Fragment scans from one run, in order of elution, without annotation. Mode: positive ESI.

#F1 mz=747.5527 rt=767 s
mz 75.0266 | rel_int 100
mz 93.0369 | rel_int 30
mz 117.0730 | rel_int 45
mz 223.0631 | rel_int 9
mz 225.0423 | rel_int 4
mz 286.2188 | rel_int 14
mz 304.2293 | rel_int 25
mz 328.2650 | rel_int 12
mz 360.2371 | rel_int 5

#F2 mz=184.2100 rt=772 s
mz 69.0453 | rel_int 16
mz 75.0266 | rel_int 18
mz 93.0370 | rel_int 7
mz 143.0632 | rel_int 46
mz 167.0995 | rel_int 100
mz 169.0785 | rel_int 8

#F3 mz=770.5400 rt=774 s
mz 149.0447 | rel_int 7
mz 167.0556 | rel_int 3
mz 304.2303 | rel_int 3
mz 328.2649 | rel_int 5
mz 360.2359 | rel_int 34
mz 540.3309 | rel_int 16
mz 541.3344 | rel_int 7
mz 725.5476 | rel_int 3
mz 770.5372 | rel_int 100

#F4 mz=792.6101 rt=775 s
mz 75.0266 | rel_int 100
mz 93.0370 | rel_int 26
mz 117.0730 | rel_int 50
mz 149.0449 | rel_int 24
mz 223.0637 | rel_int 9
mz 286.2194 | rel_int 15
mz 304.2300 | rel_int 24
mz 328.2670 | rel_int 23
mz 360.2369 | rel_int 29
mz 361.2387 | rel_int 25

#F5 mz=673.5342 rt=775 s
mz 75.0266 | rel_int 100
mz 93.0368 | rel_int 28
mz 117.0730 | rel_int 47
mz 286.2194 | rel_int 14
mz 304.2290 | rel_int 26
mz 328.2653 | rel_int 13
mz 360.2368 | rel_int 8

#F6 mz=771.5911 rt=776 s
mz 75.0266 | rel_int 20
mz 93.0367 | rel_int 5
mz 117.0728 | rel_int 7
mz 149.0446 | rel_int 31
mz 167.0551 | rel_int 18
mz 286.2175 | rel_int 7
mz 304.2287 | rel_int 9
mz 328.2644 | rel_int 9
mz 360.2369 | rel_int 100
mz 361.2383 | rel_int 9

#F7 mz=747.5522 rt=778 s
mz 75.0266 | rel_int 100
mz 93.0369 | rel_int 28
mz 117.0730 | rel_int 42
mz 223.0631 | rel_int 10
mz 286.2187 | rel_int 14
mz 304.2292 | rel_int 24
mz 328.2650 | rel_int 12
mz 360.2370 | rel_int 6

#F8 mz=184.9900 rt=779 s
mz 57.0705 | rel_int 5
mz 69.0452 | rel_int 20
mz 75.0265 | rel_int 23
mz 93.0368 | rel_int 10
mz 143.0631 | rel_int 55
mz 167.0994 | rel_int 100
mz 168.1021 | rel_int 5
mz 169.0788 | rel_int 8

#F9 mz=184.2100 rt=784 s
mz 69.0454 | rel_int 15
mz 75.0266 | rel_int 16
mz 93.0370 | rel_int 9
mz 143.0632 | rel_int 46
mz 167.0995 | rel_int 100
mz 169.0794 | rel_int 6

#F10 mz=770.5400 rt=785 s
mz 149.0444 | rel_int 7
mz 167.0554 | rel_int 2
mz 304.2308 | rel_int 4
mz 328.2654 | rel_int 4
mz 360.2363 | rel_int 34
mz 540.3317 | rel_int 13
mz 541.3336 | rel_int 7
mz 770.5375 | rel_int 100

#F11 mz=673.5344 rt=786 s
mz 75.0266 | rel_int 100
mz 93.0369 | rel_int 23
mz 117.0730 | rel_int 44
mz 286.2196 | rel_int 12
mz 304.2287 | rel_int 26
mz 328.2637 | rel_int 12

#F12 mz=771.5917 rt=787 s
mz 75.0266 | rel_int 17
mz 93.0368 | rel_int 6
mz 117.0733 | rel_int 7
mz 149.0447 | rel_int 36
mz 167.0552 | rel_int 18
mz 286.2195 | rel_int 6
mz 304.2289 | rel_int 11
mz 328.2645 | rel_int 8
mz 360.2368 | rel_int 100
mz 361.2381 | rel_int 12

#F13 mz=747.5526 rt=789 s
mz 75.0266 | rel_int 100
mz 93.0369 | rel_int 29
mz 117.0730 | rel_int 43
mz 223.0632 | rel_int 9
mz 286.2188 | rel_int 13
mz 304.2292 | rel_int 24
mz 328.2651 | rel_int 12
mz 360.2368 | rel_int 5

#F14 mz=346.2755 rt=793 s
mz 75.0265 | rel_int 100
mz 93.0369 | rel_int 33
mz 117.0729 | rel_int 24
mz 230.2107 | rel_int 5
mz 242.2288 | rel_int 5
mz 286.2187 | rel_int 43
mz 287.2212 | rel_int 8
mz 304.2292 | rel_int 75
mz 305.2316 | rel_int 12

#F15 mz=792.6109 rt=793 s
mz 75.0266 | rel_int 100
mz 93.0370 | rel_int 30
mz 117.0730 | rel_int 42
mz 223.0631 | rel_int 15
mz 286.2203 | rel_int 19
mz 304.2300 | rel_int 24
mz 305.2322 | rel_int 7
mz 328.2660 | rel_int 26
mz 360.2371 | rel_int 23
mz 361.2388 | rel_int 21

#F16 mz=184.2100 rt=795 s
mz 69.0453 | rel_int 16
mz 75.0266 | rel_int 14
mz 93.0369 | rel_int 7
mz 143.0632 | rel_int 48
mz 167.0995 | rel_int 100
mz 169.0793 | rel_int 7

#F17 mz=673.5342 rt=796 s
mz 75.0266 | rel_int 100
mz 93.0370 | rel_int 27
mz 117.0731 | rel_int 41
mz 286.2198 | rel_int 13
mz 304.2293 | rel_int 29
mz 328.2665 | rel_int 15

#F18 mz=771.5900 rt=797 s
mz 75.0265 | rel_int 20
mz 93.0369 | rel_int 6
mz 117.0730 | rel_int 6
mz 149.0444 | rel_int 31
mz 167.0551 | rel_int 14
mz 286.2200 | rel_int 6
mz 304.2289 | rel_int 13
mz 328.2648 | rel_int 6
mz 360.2362 | rel_int 100
mz 361.2377 | rel_int 14

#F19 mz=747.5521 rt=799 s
mz 75.0266 | rel_int 100
mz 93.0370 | rel_int 30
mz 117.0730 | rel_int 45
mz 223.0632 | rel_int 6
mz 286.2188 | rel_int 13
mz 304.2294 | rel_int 24
mz 328.2652 | rel_int 12
mz 360.2372 | rel_int 5

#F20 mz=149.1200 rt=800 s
mz 59.0499 | rel_int 46
mz 73.0653 | rel_int 100
mz 121.0283 | rel_int 33

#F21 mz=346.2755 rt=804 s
mz 75.0266 | rel_int 100
mz 93.0369 | rel_int 33
mz 117.0729 | rel_int 23
mz 230.2111 | rel_int 5
mz 286.2188 | rel_int 41
mz 287.2213 | rel_int 8
mz 304.2292 | rel_int 75
mz 305.2318 | rel_int 14

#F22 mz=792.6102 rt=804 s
mz 75.0266 | rel_int 100
mz 93.0370 | rel_int 28
mz 117.0730 | rel_int 49
mz 149.0446 | rel_int 15
mz 223.0634 | rel_int 18
mz 286.2202 | rel_int 15
mz 304.2300 | rel_int 19
mz 328.2659 | rel_int 24
mz 360.2373 | rel_int 21
mz 361.2384 | rel_int 9

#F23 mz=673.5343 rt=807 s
mz 75.0266 | rel_int 100
mz 93.0368 | rel_int 27
mz 117.0729 | rel_int 39
mz 286.2189 | rel_int 16
mz 304.2295 | rel_int 22
mz 328.2662 | rel_int 9

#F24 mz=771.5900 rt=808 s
mz 75.0266 | rel_int 18
mz 93.0367 | rel_int 6
mz 117.0728 | rel_int 7
mz 149.0444 | rel_int 34
mz 167.0549 | rel_int 19
mz 286.2176 | rel_int 6
mz 304.2285 | rel_int 11
mz 328.2645 | rel_int 6
mz 360.2365 | rel_int 100
mz 361.2396 | rel_int 14

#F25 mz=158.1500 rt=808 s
mz 102.0921 | rel_int 8
mz 158.1532 | rel_int 100

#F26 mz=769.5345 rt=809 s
mz 59.9266 | rel_int 5
mz 75.0264 | rel_int 21
mz 117.0736 | rel_int 8
mz 291.6933 | rel_int 7
mz 341.0486 | rel_int 6
mz 540.3308 | rel_int 59
mz 541.3350 | rel_int 12
mz 769.5339 | rel_int 100

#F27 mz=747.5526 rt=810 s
mz 75.0266 | rel_int 100
mz 93.0369 | rel_int 29
mz 117.0730 | rel_int 45
mz 223.0632 | rel_int 6
mz 286.2188 | rel_int 14
mz 304.2293 | rel_int 25
mz 328.2654 | rel_int 14
mz 360.2372 | rel_int 5

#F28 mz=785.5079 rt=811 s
mz 304.2313 | rel_int 7
mz 328.2648 | rel_int 100
mz 329.2681 | rel_int 29
mz 338.3393 | rel_int 47
mz 339.3427 | rel_int 8
mz 346.2747 | rel_int 36
mz 519.7405 | rel_int 7
mz 565.8390 | rel_int 6
mz 714.0717 | rel_int 6
mz 747.5582 | rel_int 6

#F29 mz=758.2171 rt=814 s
mz 73.0474 | rel_int 37
mz 75.0266 | rel_int 20
mz 149.0446 | rel_int 46
mz 167.0548 | rel_int 23
mz 221.0841 | rel_int 25
mz 225.0416 | rel_int 22
mz 239.0944 | rel_int 23
mz 281.0510 | rel_int 34
mz 299.0609 | rel_int 100
mz 359.0252 | rel_int 40

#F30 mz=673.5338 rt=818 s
mz 75.0266 | rel_int 100
mz 93.0370 | rel_int 29
mz 117.0730 | rel_int 42
mz 286.2183 | rel_int 15
mz 304.2288 | rel_int 23
mz 328.2656 | rel_int 9

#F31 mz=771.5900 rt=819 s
mz 75.0266 | rel_int 20
mz 93.0368 | rel_int 6
mz 117.0731 | rel_int 8
mz 149.0445 | rel_int 32
mz 167.0551 | rel_int 17
mz 286.2184 | rel_int 7
mz 304.2302 | rel_int 12
mz 328.2654 | rel_int 7
mz 360.2365 | rel_int 100
mz 361.2389 | rel_int 10

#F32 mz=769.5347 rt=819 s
mz 72.9215 | rel_int 3
mz 75.0265 | rel_int 17
mz 76.8744 | rel_int 3
mz 77.0233 | rel_int 4
mz 117.0732 | rel_int 5
mz 375.4329 | rel_int 4
mz 471.5216 | rel_int 4
mz 540.3314 | rel_int 56
mz 541.3328 | rel_int 12
mz 769.5363 | rel_int 100

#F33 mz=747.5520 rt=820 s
mz 75.0265 | rel_int 100
mz 93.0368 | rel_int 28
mz 117.0729 | rel_int 46
mz 223.0628 | rel_int 4
mz 286.2185 | rel_int 14
mz 304.2289 | rel_int 24
mz 328.2648 | rel_int 12
mz 360.2368 | rel_int 5

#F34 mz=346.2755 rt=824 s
mz 75.0266 | rel_int 100
mz 93.0369 | rel_int 25
mz 117.0730 | rel_int 20
mz 230.2118 | rel_int 5
mz 242.2294 | rel_int 5
mz 286.2189 | rel_int 51
mz 287.2207 | rel_int 6
mz 304.2294 | rel_int 58
mz 305.2321 | rel_int 8

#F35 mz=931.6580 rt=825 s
mz 69.0453 | rel_int 26
mz 75.0266 | rel_int 84
mz 93.0370 | rel_int 24
mz 117.0730 | rel_int 30
mz 143.0632 | rel_int 100
mz 167.1000 | rel_int 45
mz 185.1102 | rel_int 68
mz 186.2220 | rel_int 22
mz 304.2301 | rel_int 24
mz 328.2666 | rel_int 25

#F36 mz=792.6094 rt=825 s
mz 75.0266 | rel_int 100
mz 93.0369 | rel_int 27
mz 117.0731 | rel_int 40
mz 149.0448 | rel_int 24
mz 286.2199 | rel_int 15
mz 304.2299 | rel_int 29
mz 328.2658 | rel_int 21
mz 360.2365 | rel_int 39
mz 361.2393 | rel_int 37
mz 362.2368 | rel_int 21

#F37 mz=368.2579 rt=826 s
mz 186.2219 | rel_int 8
mz 286.2199 | rel_int 7
mz 328.2650 | rel_int 100
mz 329.2677 | rel_int 22
mz 346.2758 | rel_int 46
mz 347.2781 | rel_int 12
mz 368.2569 | rel_int 14

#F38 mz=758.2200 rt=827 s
mz 73.0473 | rel_int 52
mz 149.0446 | rel_int 61
mz 167.0551 | rel_int 31
mz 221.0840 | rel_int 26
mz 225.0420 | rel_int 24
mz 239.0941 | rel_int 28
mz 281.0502 | rel_int 45
mz 299.0609 | rel_int 100
mz 344.9740 | rel_int 22
mz 359.0266 | rel_int 53

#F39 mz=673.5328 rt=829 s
mz 75.0266 | rel_int 100
mz 93.0369 | rel_int 29
mz 117.0730 | rel_int 39
mz 286.2185 | rel_int 14
mz 304.2294 | rel_int 22
mz 328.2649 | rel_int 11
mz 360.2372 | rel_int 6

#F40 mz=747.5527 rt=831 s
mz 75.0265 | rel_int 100
mz 93.0369 | rel_int 28
mz 117.0730 | rel_int 44
mz 286.2187 | rel_int 14
mz 304.2292 | rel_int 23
mz 328.2653 | rel_int 12
mz 360.2371 | rel_int 5

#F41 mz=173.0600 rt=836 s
mz 67.0549 | rel_int 49
mz 95.0860 | rel_int 42
mz 109.1016 | rel_int 100
mz 111.0442 | rel_int 31
mz 113.9367 | rel_int 33

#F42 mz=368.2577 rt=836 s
mz 117.0732 | rel_int 4
mz 304.2299 | rel_int 5
mz 328.2648 | rel_int 100
mz 329.2679 | rel_int 24
mz 330.2660 | rel_int 6
mz 346.2756 | rel_int 35
mz 347.2779 | rel_int 8
mz 368.2577 | rel_int 15

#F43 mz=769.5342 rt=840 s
mz 75.0265 | rel_int 17
mz 117.0721 | rel_int 4
mz 134.0739 | rel_int 5
mz 211.8724 | rel_int 4
mz 372.2328 | rel_int 5
mz 393.9792 | rel_int 4
mz 540.3311 | rel_int 33
mz 769.5358 | rel_int 100

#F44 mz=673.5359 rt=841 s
mz 75.0267 | rel_int 100
mz 93.0370 | rel_int 27
mz 117.0731 | rel_int 41
mz 286.2196 | rel_int 11
mz 304.2294 | rel_int 27
mz 328.2666 | rel_int 9
mz 360.2375 | rel_int 4

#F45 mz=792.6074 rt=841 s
mz 75.0266 | rel_int 100
mz 93.0370 | rel_int 23
mz 117.0731 | rel_int 40
mz 149.0446 | rel_int 12
mz 167.0558 | rel_int 10
mz 304.2299 | rel_int 17
mz 328.2655 | rel_int 22
mz 360.2379 | rel_int 22
mz 361.2389 | rel_int 19
mz 362.2380 | rel_int 15

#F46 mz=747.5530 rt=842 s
mz 75.0266 | rel_int 100
mz 93.0369 | rel_int 31
mz 117.0730 | rel_int 45
mz 286.2188 | rel_int 13
mz 304.2293 | rel_int 23
mz 328.2653 | rel_int 12
mz 360.2368 | rel_int 5

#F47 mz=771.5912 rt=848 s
mz 75.0266 | rel_int 20
mz 93.0368 | rel_int 5
mz 117.0728 | rel_int 8
mz 149.0445 | rel_int 30
mz 167.0550 | rel_int 15
mz 286.2190 | rel_int 7
mz 304.2297 | rel_int 9
mz 328.2640 | rel_int 7
mz 360.2365 | rel_int 100
mz 361.2371 | rel_int 8

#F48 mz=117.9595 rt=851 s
mz 58.0656 | rel_int 26
mz 59.0497 | rel_int 54
mz 72.0813 | rel_int 28
mz 75.0265 | rel_int 100
mz 76.9334 | rel_int 89
mz 91.0545 | rel_int 35
mz 115.9644 | rel_int 34

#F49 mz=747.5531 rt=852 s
mz 75.0266 | rel_int 100
mz 93.0369 | rel_int 29
mz 117.0730 | rel_int 45
mz 286.2186 | rel_int 12
mz 304.2292 | rel_int 24
mz 328.2646 | rel_int 12

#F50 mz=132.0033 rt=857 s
mz 72.9376 | rel_int 17
mz 78.9993 | rel_int 5
mz 88.0046 | rel_int 100
mz 89.0023 | rel_int 37
mz 97.0098 | rel_int 51
mz 98.0075 | rel_int 20
mz 98.9616 | rel_int 7
mz 113.9637 | rel_int 16
mz 115.9641 | rel_int 87
mz 117.9595 | rel_int 34

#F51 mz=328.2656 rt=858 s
mz 75.0266 | rel_int 100
mz 93.0369 | rel_int 33
mz 98.9844 | rel_int 25
mz 117.0730 | rel_int 21
mz 208.8825 | rel_int 17
mz 236.8773 | rel_int 28
mz 246.8616 | rel_int 26
mz 264.8721 | rel_int 43
mz 286.2184 | rel_int 11
mz 304.2295 | rel_int 17

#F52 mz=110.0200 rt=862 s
mz 72.9376 | rel_int 19
mz 77.9991 | rel_int 10
mz 87.0043 | rel_int 100
mz 88.0045 | rel_int 14
mz 90.9480 | rel_int 7
mz 96.0095 | rel_int 11
mz 97.0098 | rel_int 8

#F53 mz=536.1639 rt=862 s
mz 73.0473 | rel_int 28
mz 149.0444 | rel_int 50
mz 167.0555 | rel_int 28
mz 239.0939 | rel_int 9
mz 281.0509 | rel_int 40
mz 299.0607 | rel_int 100
mz 300.0612 | rel_int 28
mz 318.7927 | rel_int 13
mz 344.9748 | rel_int 16
mz 363.7836 | rel_int 9

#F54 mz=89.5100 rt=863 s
mz 61.0291 | rel_int 12
mz 72.0450 | rel_int 100
mz 72.0813 | rel_int 46

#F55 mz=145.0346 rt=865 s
mz 62.9297 | rel_int 9
mz 67.9355 | rel_int 6
mz 78.9976 | rel_int 6
mz 85.9460 | rel_int 10
mz 103.9558 | rel_int 50
mz 104.0089 | rel_int 28
mz 121.9661 | rel_int 36
mz 122.0192 | rel_int 100
mz 126.9555 | rel_int 8
mz 126.9718 | rel_int 21

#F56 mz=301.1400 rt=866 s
mz 188.8773 | rel_int 21
mz 206.8874 | rel_int 100
mz 208.8826 | rel_int 30
mz 218.8665 | rel_int 31
mz 224.8983 | rel_int 44
mz 236.8775 | rel_int 99
mz 237.9084 | rel_int 24
mz 254.8874 | rel_int 42
mz 255.8828 | rel_int 18
mz 301.1412 | rel_int 22

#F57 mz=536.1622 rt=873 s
mz 73.0474 | rel_int 9
mz 149.0451 | rel_int 49
mz 167.0555 | rel_int 11
mz 221.0842 | rel_int 10
mz 265.7475 | rel_int 8
mz 281.0518 | rel_int 38
mz 299.0607 | rel_int 100
mz 344.9765 | rel_int 12
mz 359.0247 | rel_int 8
mz 472.3564 | rel_int 8

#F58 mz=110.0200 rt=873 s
mz 69.0705 | rel_int 4
mz 72.9377 | rel_int 17
mz 77.9992 | rel_int 10
mz 87.0044 | rel_int 100
mz 88.0045 | rel_int 14
mz 90.9480 | rel_int 8
mz 96.0096 | rel_int 13
mz 97.0099 | rel_int 6

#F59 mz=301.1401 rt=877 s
mz 188.8771 | rel_int 11
mz 206.8873 | rel_int 65
mz 208.8827 | rel_int 39
mz 218.8668 | rel_int 36
mz 224.8977 | rel_int 29
mz 226.8934 | rel_int 28
mz 236.8775 | rel_int 100
mz 237.9088 | rel_int 11
mz 254.8883 | rel_int 39
mz 301.1391 | rel_int 20

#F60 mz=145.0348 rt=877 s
mz 62.9297 | rel_int 6
mz 78.9973 | rel_int 5
mz 81.0704 | rel_int 4
mz 85.9459 | rel_int 10
mz 103.9558 | rel_int 33
mz 104.0088 | rel_int 28
mz 121.9662 | rel_int 25
mz 122.0192 | rel_int 100
mz 126.9719 | rel_int 21

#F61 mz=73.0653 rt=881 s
mz 53.6998 | rel_int 3
mz 55.0550 | rel_int 6
mz 56.0501 | rel_int 9
mz 57.0705 | rel_int 6
mz 73.0653 | rel_int 100

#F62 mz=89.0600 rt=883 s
mz 61.0289 | rel_int 29
mz 72.0449 | rel_int 100
mz 72.0813 | rel_int 8
mz 72.9186 | rel_int 5

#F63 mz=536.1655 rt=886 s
mz 73.0472 | rel_int 21
mz 149.0445 | rel_int 50
mz 167.0549 | rel_int 22
mz 214.7844 | rel_int 6
mz 239.0949 | rel_int 7
mz 281.0497 | rel_int 44
mz 299.0607 | rel_int 100
mz 300.0620 | rel_int 6
mz 340.7501 | rel_int 6
mz 344.9746 | rel_int 19

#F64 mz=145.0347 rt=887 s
mz 62.9296 | rel_int 4
mz 78.9975 | rel_int 5
mz 81.0703 | rel_int 4
mz 85.9459 | rel_int 7
mz 103.9556 | rel_int 22
mz 104.0088 | rel_int 29
mz 121.9659 | rel_int 17
mz 122.0191 | rel_int 100
mz 126.9717 | rel_int 15

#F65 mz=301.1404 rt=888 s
mz 206.8870 | rel_int 41
mz 208.8823 | rel_int 30
mz 218.8665 | rel_int 35
mz 219.8974 | rel_int 8
mz 224.8979 | rel_int 26
mz 226.8934 | rel_int 22
mz 236.8774 | rel_int 100
mz 237.9080 | rel_int 19
mz 254.8868 | rel_int 43
mz 301.1406 | rel_int 20

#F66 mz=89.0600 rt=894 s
mz 61.0289 | rel_int 39
mz 72.0450 | rel_int 100
mz 72.0815 | rel_int 13
mz 89.0602 | rel_int 9

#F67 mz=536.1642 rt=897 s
mz 73.0473 | rel_int 7
mz 91.0575 | rel_int 7
mz 113.9356 | rel_int 10
mz 149.0448 | rel_int 40
mz 167.0554 | rel_int 13
mz 233.1425 | rel_int 7
mz 269.8675 | rel_int 7
mz 281.0518 | rel_int 33
mz 299.0619 | rel_int 100
mz 344.9742 | rel_int 11

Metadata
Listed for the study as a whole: Bacteria, Fungi
MS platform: Q Exactive Plus
Study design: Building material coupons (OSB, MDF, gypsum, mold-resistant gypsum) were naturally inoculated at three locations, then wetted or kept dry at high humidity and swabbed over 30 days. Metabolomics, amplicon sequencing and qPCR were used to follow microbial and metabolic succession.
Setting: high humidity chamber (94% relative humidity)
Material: building material coupon swab
Study: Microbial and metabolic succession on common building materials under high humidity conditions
